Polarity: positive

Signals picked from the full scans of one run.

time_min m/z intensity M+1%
1.48 153.057 6.9e3 -
1.49 159.027 1.4e4 -
1.49 220.999 1.4e4 -
1.49 309.042 6.5e3 -
1.50 308.047 9.4e3 -
1.51 272.933 4.9e3 -
1.52 241.981 3.8e4 -
1.52 316.055 3.8e4 -
1.52 88.952 2.7e4 -
1.52 141.001 2.5e4 -
1.52 198.940 2.0e4 -
1.52 285.104 1.8e4 -
1.52 77.038 1.8e4 -
1.52 188.921 1.7e4 -
1.52 88.022 1.6e4 -
1.52 299.046 1.4e4 -
1.52 220.876 1.3e4 -
1.52 231.908 1.2e4 -
1.52 100.111 1.1e4 -
1.52 151.034 9.8e3 -
1.52 280.095 7.1e3 -
1.53 298.041 9.6e3 -
1.54 257.975 6.7e3 -
1.57 236.070 3.2e4 -
1.57 185.113 6.1e3 -
1.58 255.942 7.8e3 -
1.58 111.009 5.2e3 -
1.58 218.977 4.9e3 -
1.59 215.092 7.9e3 -
1.64 232.930 5.2e3 -
1.66 235.049 6.5e3 -
1.66 255.945 7.7e3 -
1.69 162.007 4.9e3 -
1.71 187.056 6.2e3 -
1.72 128.019 2.4e4 -
1.72 160.987 1.6e4 -
1.73 203.034 1.0e4 -
1.73 257.975 7.4e3 -
1.74 118.122 1.1e4 10
1.74 290.945 8.8e3 -
1.74 220.023 7.9e3 -
1.74 273.955 1.4e4 -
1.75 211.105 5.0e3 -
1.76 79.018 8.7e3 -
1.76 334.026 5.5e3 27
1.77 291.051 1.1e4 -
1.77 231.907 5.4e3 -
1.77 137.045 2.5e4 -
1.77 293.073 8.7e3 -
1.78 275.073 1.7e4 -
1.78 134.116 1.4e4 -
1.78 159.027 7.7e3 -
1.78 123.054 9.9e3 -
1.78 309.164 5.3e3 31
1.79 255.942 7.8e3 -
1.79 185.023 6.8e3 -
1.79 328.146 6.2e3 -
1.81 255.945 9.1e3 -
1.81 139.018 7.6e3 -
1.82 436.252 7.2e3 22
1.82 297.106 9.2e3 -
1.83 257.975 7.3e3 -
1.83 192.066 3.9e4 10
1.83 146.060 2.1e4 -
1.83 209.092 2.1e4 12
1.83 174.054 7.6e3 -
1.83 218.974 4.8e3 -
1.84 136.073 9.9e3 -
1.85 167.012 9.0e3 -
1.85 321.108 4.8e3 -
1.86 351.164 1.4e4 39
1.86 640.300 5.3e3 29
1.87 334.519 1.2e4 -
1.87 668.032 1.0e4 -
1.87 338.048 9.2e3 31
1.87 278.071 9.0e3 -
1.87 346.033 3.4e4 22
1.87 112.050 3.1e4 -
1.87 630.081 2.8e4 -
1.87 542.067 2.7e4 15
1.87 355.039 2.5e4 22
1.87 327.059 2.4e4 22
1.87 653.111 1.9e4 20
1.87 136.063 1.7e4 -
1.87 413.202 1.1e4 23
1.87 388.010 8.1e3 33
1.87 397.014 6.3e3 34
1.87 263.354 5.9e3 -
1.87 330.058 5.5e3 -
1.88 354.527 6.7e3 -
1.88 324.056 5.0e3 -
1.88 669.106 3.2e4 21
1.88 354.030 3.0e4 -
1.88 153.041 3.0e4 -
1.88 307.063 1.4e4 -
1.88 556.003 9.8e3 -
1.88 335.056 8.5e3 -
1.88 518.057 8.5e3 18
1.88 363.038 5.6e3 -
1.88 378.215 5.0e3 59
1.88 236.999 4.8e3 -
1.89 310.175 1.7e4 19
1.89 479.579 1.6e4 35
1.89 498.556 8.4e3 53
1.89 707.048 6.5e3 40
1.89 263.068 1.5e4 -
1.89 279.092 8.8e3 -
1.89 487.578 4.8e3 -
1.90 254.161 5.2e3 -
1.90 119.071 3.2e4 -
1.90 572.137 2.5e4 -
1.90 120.879 2.4e4 -
1.90 93.069 2.1e4 9
1.90 188.068 1.4e4 10
1.90 302.001 1.4e4 -
1.90 534.190 1.2e4 38
1.90 333.991 1.2e4 -
1.90 117.057 1.1e4 -
1.90 453.063 9.1e3 20
1.90 251.045 8.0e3 -
1.90 245.061 7.9e3 -
1.90 388.084 7.0e3 53
1.90 654.097 7.0e3 28
1.90 467.077 6.4e3 -
1.91 91.054 3.6e4 7
1.91 77.038 2.0e4 7
1.91 131.049 2.0e4 12
1.91 267.029 1.7e4 -
1.91 204.034 1.6e4 9
1.91 234.059 1.3e4 23
1.91 247.128 1.2e4 -
1.91 391.095 9.7e3 -
1.91 245.058 8.2e3 -
1.91 286.574 8.0e3 -
1.91 210.050 5.6e3 -
1.92 550.118 1.6e4 -
1.92 439.598 1.0e4 -
1.92 294.538 8.0e3 -
1.92 458.573 5.4e3 -
1.92 491.585 5.0e3 -
1.92 589.138 2.6e4 19
1.93 573.146 3.4e4 20
1.93 306.049 3.0e4 -
1.93 112.050 2.6e4 -
1.93 462.101 2.2e4 14
1.93 314.046 9.1e3 31
1.93 287.076 8.3e3 -
1.93 315.054 7.4e3 -
1.93 336.071 3.5e4 11
1.93 329.205 9.4e3 32
1.93 357.249 8.2e3 -
1.93 438.603 7.3e3 80
1.93 306.550 5.4e3 -
1.94 617.204 1.9e4 22
1.94 244.165 9.1e3 -
1.94 472.280 8.5e3 44
1.94 440.091 7.0e3 -
1.94 413.105 7.5e3 -
1.94 483.275 6.9e3 -
1.94 225.069 5.1e3 -
1.95 401.212 1.2e4 29
1.95 459.598 6.0e3 40
1.96 412.246 6.3e3 50
1.96 480.255 5.1e3 -
1.97 250.093 3.4e4 13
1.97 342.165 3.3e4 19
1.97 263.593 2.8e4 -
1.97 136.062 1.3e4 -
1.97 240.102 5.8e3 -
1.97 295.165 5.6e3 -
1.97 574.129 1.6e4 23
1.97 306.544 7.6e3 -
1.97 264.098 5.8e3 -
1.98 305.086 1.6e4 12
1.98 316.051 4.9e3 -
1.98 350.704 1.1e4 42
1.98 509.218 9.4e3 54
1.99 408.225 5.5e3 -
2.00 368.146 5.5e3 -
2.00 255.942 9.1e3 -
2.01 600.346 1.2e4 27
2.01 273.951 8.3e3 -
2.01 134.117 5.8e3 -
2.01 365.214 5.7e3 -
2.01 381.701 2.1e4 -
2.01 364.870 9.0e3 -
2.01 185.023 7.5e3 -
2.01 423.139 4.9e3 -
2.02 88.953 2.9e4 -
2.02 198.940 1.9e4 -
2.02 188.920 1.5e4 -
2.02 318.878 1.4e4 -
2.02 88.022 1.3e4 -
2.02 194.153 1.2e4 -
2.02 231.908 1.1e4 -
2.02 100.111 1.1e4 -
2.02 77.037 1.1e4 -
2.02 343.199 5.8e3 -
2.02 290.945 6.7e3 -
2.03 470.704 5.7e3 44
2.03 314.138 5.0e3 -
2.03 203.034 4.8e3 -
2.04 315.678 3.6e4 32
2.04 430.228 1.1e4 -
2.04 329.673 9.8e3 -
2.04 446.199 7.4e3 -
2.04 334.649 7.3e3 -
2.04 297.800 6.0e3 -
2.04 407.689 8.5e3 -
2.05 201.123 5.9e3 -
2.05 472.241 4.2e4 18
2.05 255.598 8.2e3 -
2.05 272.933 5.8e3 -
2.06 247.128 1.3e4 -
2.06 273.058 8.3e3 -
2.06 137.045 5.9e3 -
2.06 311.124 1.4e4 15
2.07 358.696 1.8e4 -
2.07 359.192 8.5e3 26
2.07 118.122 6.2e3 -
2.07 295.128 5.7e3 -
2.08 395.906 1.4e4 63
2.08 239.966 5.2e3 -
2.09 427.141 3.8e4 20
2.09 405.158 9.3e3 -
2.09 257.975 5.7e3 -
2.09 202.013 5.2e3 -
2.09 441.204 5.3e3 -
2.10 438.718 4.8e3 -
2.10 320.856 6.3e3 66
2.11 220.117 3.1e4 -
2.11 195.123 1.8e4 -
2.11 233.077 1.4e4 -
2.11 217.369 1.1e4 -
2.11 242.100 8.8e3 -
2.11 117.039 6.2e3 -
2.11 412.125 4.9e3 -
2.12 255.942 1.1e4 -
2.12 449.206 7.6e3 -
2.13 334.113 6.5e3 -
2.13 70.013 5.7e3 -
2.14 327.159 1.4e4 36
2.14 252.071 1.1e4 -
2.15 406.202 1.1e4 39
2.15 247.128 3.8e4 11
2.15 347.850 1.1e4 52
2.15 456.244 9.4e3 30
2.15 201.123 8.6e3 -
2.15 344.686 8.1e3 33
2.15 461.251 5.8e3 30
2.15 450.262 5.1e3 48
2.16 257.975 6.0e3 -
2.16 154.990 5.8e3 -
2.17 263.154 7.9e3 -
2.17 236.070 6.9e3 -
2.18 232.051 1.7e4 -
2.18 390.205 9.6e3 55
2.18 330.171 5.7e3 -
2.19 408.884 1.2e4 76
2.19 139.018 9.6e3 -
2.19 160.987 1.3e4 -
2.19 355.673 9.0e3 -
2.19 284.168 5.6e3 -
2.19 345.198 5.1e3 30
2.20 207.110 1.2e4 -
2.20 389.237 8.0e3 -
2.20 384.558 6.4e3 63
2.20 236.999 5.0e3 -
2.22 334.161 1.9e4 24
2.22 482.759 9.4e3 54
2.22 403.560 8.3e3 63
2.22 402.189 6.7e3 38
2.22 446.259 1.9e4 22
2.22 593.328 1.7e4 25
2.22 316.142 1.3e4 31
2.23 630.342 1.1e4 31
2.23 413.199 7.9e3 -
2.23 233.155 6.8e3 -
2.23 517.260 3.3e4 21
2.23 384.184 2.3e4 41
2.23 729.407 1.6e4 36
2.23 256.459 1.2e4 40
2.23 356.205 8.4e3 39
2.23 585.291 6.3e3 -
2.23 213.160 5.3e3 -
2.24 302.195 2.6e4 17
2.24 485.356 1.9e4 -
2.24 391.191 1.4e4 40
2.24 600.804 7.4e3 38
2.24 243.184 6.7e3 -
2.24 312.123 4.9e3 33
2.24 600.797 6.5e3 44
2.24 600.550 5.5e3 86
2.25 142.976 2.5e4 -
2.25 206.047 7.2e3 -
2.25 426.709 5.1e3 -
2.26 218.151 7.0e3 -
2.26 272.933 6.8e3 -
2.27 364.721 7.5e3 -
2.27 476.758 3.1e4 47
2.27 318.177 2.2e4 50
2.27 462.225 6.1e3 47
2.27 428.259 6.0e3 -
2.27 495.732 5.5e3 54
2.27 330.824 5.1e3 60
2.28 112.978 1.2e4 -
2.28 553.954 5.0e3 113
2.29 340.684 1.1e4 36
2.29 500.921 6.0e3 82
2.29 419.888 5.6e3 -
2.29 255.945 1.2e4 -
2.29 372.710 5.0e3 66
2.30 239.149 1.1e4 -
2.30 262.133 8.6e3 -
2.30 382.205 6.0e3 -
2.30 298.097 2.0e4 15
2.30 136.061 7.3e3 -
2.30 257.975 5.7e3 -
2.31 592.510 1.1e4 -
2.31 375.187 9.8e3 -
2.31 592.310 6.9e3 -
2.31 740.384 5.2e3 -
2.31 592.710 9.7e3 -
2.31 592.909 5.3e3 -
2.31 443.761 5.2e3 54
2.31 230.141 5.0e3 -
2.32 447.989 9.2e3 46
2.32 615.129 6.7e3 -
2.32 597.312 6.6e3 -
2.32 267.019 5.1e3 -
2.32 480.279 4.9e3 54
2.32 320.524 4.8e3 -
2.33 229.155 1.8e4 -
2.33 346.222 1.1e4 -
2.33 348.177 9.1e3 26
2.33 448.240 8.2e3 -
2.33 434.572 5.3e3 -
2.33 276.181 4.9e3 -
2.33 614.933 4.8e3 -
2.33 485.356 4.1e4 25
2.33 243.184 2.1e4 -
2.33 447.133 1.2e4 -
2.33 160.075 1.1e4 -
2.33 373.000 8.3e3 -
2.33 279.092 8.2e3 -
2.33 586.301 8.1e3 -
2.34 115.055 4.1e4 13
2.34 227.078 3.2e4 -
2.34 142.065 2.6e4 -
2.34 130.064 2.2e4 16
2.34 243.044 1.5e4 -
2.34 306.040 1.3e4 -
2.34 284.071 9.2e3 -
2.34 91.054 7.3e3 -
2.34 586.549 7.0e3 -
2.34 341.010 6.2e3 -
2.34 302.079 5.3e3 -
2.34 290.057 5.2e3 -
2.34 622.327 2.0e4 39
2.34 261.143 1.9e4 -
2.34 622.081 1.3e4 99
2.34 498.068 1.0e4 -
2.34 498.262 8.8e3 -
2.34 497.865 7.5e3 -
2.34 389.205 6.7e3 -
2.34 631.814 5.2e3 43
2.35 590.817 8.6e3 -
2.35 548.773 5.9e3 -
2.35 590.312 3.1e4 -
2.35 590.063 2.2e4 90
2.35 472.451 1.3e4 -
2.35 654.343 1.2e4 -
2.35 366.183 1.1e4 66
2.35 654.090 8.8e3 104
2.35 439.243 6.9e3 -
2.35 594.809 6.9e3 56
2.35 523.478 6.1e3 -
2.35 717.603 5.9e3 133
2.35 480.040 5.3e3 -
2.36 708.361 3.7e4 8
2.36 566.892 3.0e4 -
2.36 708.109 2.4e4 122
2.36 567.090 2.3e4 -
2.36 708.862 1.6e4 -
2.36 567.292 1.3e4 -
2.36 574.480 1.2e4 -
2.36 654.336 1.1e4 -
2.36 472.249 1.0e4 -
2.36 472.655 9.8e3 -
2.36 574.684 9.3e3 -
2.36 523.675 7.9e3 -
2.36 523.879 6.6e3 -
2.36 640.084 6.5e3 42
2.36 717.590 6.4e3 122
2.36 599.798 6.0e3 -
2.36 574.880 5.5e3 -
2.36 529.274 5.4e3 -
2.36 567.490 5.2e3 -
2.37 566.689 1.9e4 -
2.37 717.847 9.2e3 -
